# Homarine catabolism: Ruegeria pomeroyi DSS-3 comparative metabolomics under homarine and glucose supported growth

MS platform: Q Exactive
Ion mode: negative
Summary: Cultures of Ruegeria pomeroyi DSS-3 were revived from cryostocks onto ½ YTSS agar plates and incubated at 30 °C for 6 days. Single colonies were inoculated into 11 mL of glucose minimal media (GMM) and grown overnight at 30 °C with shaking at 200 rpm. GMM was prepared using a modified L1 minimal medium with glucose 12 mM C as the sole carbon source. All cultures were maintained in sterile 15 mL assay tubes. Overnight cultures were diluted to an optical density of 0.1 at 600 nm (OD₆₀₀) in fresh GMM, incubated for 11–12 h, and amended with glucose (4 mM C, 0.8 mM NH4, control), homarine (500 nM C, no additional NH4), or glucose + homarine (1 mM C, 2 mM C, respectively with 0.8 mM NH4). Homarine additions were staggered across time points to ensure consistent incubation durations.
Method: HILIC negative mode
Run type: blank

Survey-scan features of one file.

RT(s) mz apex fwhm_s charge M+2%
763 84.9894 4.5e4 78 - -
764 415.1106 7.1e4 16 - -
765 481.0957 8.8e4 12 - -
765 226.8233 5.2e4 40 - -
765 221.1542 5.2e4 49 - -
765 459.1135 5.0e4 12 - -
765 185.0028 4.0e4 6 - -
767 175.0240 8.2e4 11 - -
768 103.0024 2.3e5 12 - -
768 61.0261 4.7e4 24 - -
769 122.0348 1.7e5 11 - -
769 150.0298 5.1e4 8 - -
769 71.0125 4.8e4 11 - -
769 135.0553 4.8e4 25 - -
769 84.0191 4.7e4 13 - -
769 116.0341 4.0e4 8 - -
769 100.0028 3.8e4 16 - -
769 164.0820 3.6e4 8 - -
769 134.8641 3.4e4 9 - -
770 202.0727 5.7e4 35 - -
770 208.9341 4.2e4 11 - -
770 61.0096 4.1e4 12 - -
771 133.0396 7.0e4 9 - -
771 181.0134 6.0e4 9 - -
772 164.0456 6.3e4 33 - -
772 162.0776 3.7e4 8 - -
773 121.0283 1.7e5 14 - -
773 115.0024 1.0e5 34 - -
774 216.9213 3.8e4 14 - -
775 94.0285 5.1e4 38 - -
775 226.8210 4.8e4 32 - -
775 234.9210 4.2e4 10 - -
776 61.0358 8.9e4 12 - -
776 160.0619 4.2e4 30 - -
778 122.9664 1.0e5 73 - -
778 252.9301 5.2e4 11 - -
778 68.9945 5.0e4 28 - -
778 212.9374 3.6e4 23 - -
778 120.0190 3.5e4 16 - -
778 227.2011 3.3e4 26 - -
779 246.9296 9.4e4 60 - -
780 61.0010 2.1e5 10 - -
780 144.9744 7.7e4 48 - -
780 134.9595 5.3e4 57 - -
780 139.0502 4.5e4 15 - -
780 61.0037 4.0e4 8 - -
781 67.0289 6.4e4 18 - -
781 161.0458 6.2e4 16 - -
781 244.9055 5.3e4 25 - -
781 135.0301 3.8e4 7 - -
781 82.0478 3.7e4 13 - -
782 239.1397 4.2e4 37 - -
783 112.0140 5.9e4 34 - -
783 75.9933 5.0e4 62 - -
783 294.9037 3.9e4 39 - -
784 100.9843 1.7e5 204 - -
784 61.0052 5.3e4 9 - -
784 116.0341 3.4e4 7 - -
785 300.9040 5.0e4 43 - -
785 100.0028 4.4e4 12 - -
785 340.8838 4.1e4 25 - -
785 214.9335 3.4e4 18 - -
786 66.0084 2.1e5 4 - -
786 108.0191 1.2e5 12 - -
786 127.0502 7.6e4 5 - -
786 138.0297 6.4e4 16 - -
786 161.0823 6.1e4 16 - -
786 200.0936 4.3e4 24 - -
786 179.0565 4.2e4 15 - -
786 115.0137 4.2e4 12 - -
786 204.0885 3.4e4 13 - -
786 94.0033 3.2e4 8 - -
787 188.9386 1.1e5 54 - -
787 222.9145 8.1e4 64 - -
787 134.9719 4.9e4 26 - -
787 95.9748 4.7e4 30 - -
787 128.0089 3.4e4 4 - -
788 140.9645 1.4e5 71 - -
788 61.0168 9.3e4 17 - -
788 112.0391 3.8e4 10 - -
789 139.0502 4.9e4 7 - -
789 120.0555 2.3e5 39 - -
789 157.0510 2.1e5 11 - -
789 130.0399 1.9e5 10 - -
789 107.0431 1.4e5 12 - -
789 177.0773 1.1e5 17 - -
789 216.0885 7.9e4 28 - -
789 210.0779 7.6e4 17 - -
789 123.0188 5.4e4 40 - -
789 162.0776 4.8e4 12 - -
789 228.0886 4.7e4 7 - -
789 183.0669 4.5e4 8 - -
789 174.0776 3.9e4 12 - -
789 72.9918 3.8e4 18 - -
789 156.9956 3.2e4 8 - -
790 312.9012 4.8e4 63 - -
790 116.9583 3.2e4 33 - -
792 165.0772 4.8e4 46 - -
792 89.0132 4.2e4 28 - -
792 107.0238 1.4e5 7 - -
792 138.0662 1.2e5 21 - -
792 133.0589 5.6e4 42 - -
792 135.0664 5.1e4 16 - -
792 108.0384 5.1e4 27 - -
792 158.0463 4.9e4 11 - -
792 226.8238 4.6e4 24 - -
792 191.0932 4.0e4 13 - -
795 252.9303 5.1e4 36 - -
795 116.0341 3.8e4 8 - -
796 328.8775 4.6e4 30 - -
797 162.9591 1.5e5 69 - -
797 76.9901 5.6e4 78 - -
797 226.8206 3.7e4 8 - -
797 238.9482 3.5e4 26 - -
798 228.9314 1.0e5 57 - -
799 233.9237 4.2e4 5 - -
800 129.0545 4.0e4 24 - -
801 66.0085 1.4e5 11 - -
801 90.0085 1.3e5 12 - -
801 152.0455 6.5e4 12 - -
801 119.0602 4.5e4 42 - -
801 151.0615 4.3e4 19 - -
801 139.0502 3.9e4 10 - -
801 154.0611 3.6e4 10 - -
802 131.0352 2.4e5 7 - -
802 118.0398 2.3e5 7 - -
802 134.0349 2.1e5 43 - -
802 171.0667 1.8e5 8 - -
802 130.0399 1.7e5 7 - -
802 93.0081 1.2e5 7 - -
802 162.0663 1.1e5 9 - -
802 121.0396 9.9e4 9 - -
802 144.0556 9.3e4 9 - -
802 198.0779 8.5e4 8 - -
802 160.0506 8.2e4 7 - -
802 166.0612 7.5e4 22 - -
802 116.0242 5.5e4 16 - -
802 150.0298 5.2e4 25 - -
802 190.0728 5.1e4 29 - -
802 178.0614 3.8e4 6 - -
803 119.0239 6.6e4 20 - -
803 173.0460 6.5e4 13 - -
803 184.0622 6.3e4 11 - -
803 110.0428 5.3e4 29 - -
803 201.0774 5.1e4 18 - -
803 162.0776 3.9e4 10 - -
803 191.0567 3.3e4 9 - -
804 135.0301 3.8e4 5 - -
805 187.0618 7.8e4 9 - -
805 216.0885 6.9e4 25 - -
805 140.0454 4.2e4 12 - -
805 226.8233 4.0e4 5 - -
805 95.0602 3.6e4 19 - -
805 179.0566 3.3e4 10 - -
806 262.9068 5.4e4 65 - -
807 180.9573 1.6e5 67 - -
807 61.0047 5.0e4 22 - -
807 61.0261 4.2e4 5 - -
808 212.9373 3.4e4 16 - -
808 322.8855 3.2e4 12 - -
809 244.9055 3.5e4 29 - -
810 61.0162 9.1e4 10 - -
810 178.9332 3.5e4 16 - -
813 112.9844 2.6e5 50 - -
813 166.9564 7.8e4 67 - -
814 389.0179 4.6e4 16 - -
814 225.0890 3.6e4 11 - -
815 74.9925 2.8e5 136 - -
815 204.9126 5.9e4 70 - -
816 111.0188 9.9e4 4 - -
816 96.0554 8.1e4 13 - -
816 185.0824 5.1e4 8 - -
816 183.0135 4.3e4 9 - -
817 367.0356 2.7e5 20 1 -
817 66.0085 1.0e5 7 - -
817 108.0191 1.0e5 14 - -
817 139.0503 4.6e4 14 - -
817 150.0299 4.1e4 14 - -
817 160.0620 4.0e4 11 - -
818 87.0187 5.3e4 32 - -
819 135.0665 4.5e4 17 - -
819 110.0236 4.1e4 17 - -
819 203.0933 3.6e4 11 - -
820 132.9832 4.5e4 27 - -
820 221.1541 3.7e4 22 - -
821 200.9856 9.0e4 10 - -
821 165.0772 5.1e4 8 - -
821 151.0616 3.9e4 7 - -
821 108.0384 3.7e4 22 - -
821 178.0615 3.7e4 12 - -
821 228.0695 3.5e4 19 - -
822 105.9347 3.6e4 26 - -
823 148.9608 5.1e4 54 - -
823 112.0391 4.7e4 13 - -
824 69.0081 4.9e4 16 - -
825 61.0368 3.7e4 15 - -
825 328.8779 3.5e4 16 - -
825 200.0937 3.3e4 18 - -
827 61.0012 1.6e5 7 - -
827 117.9274 3.2e4 7 - -
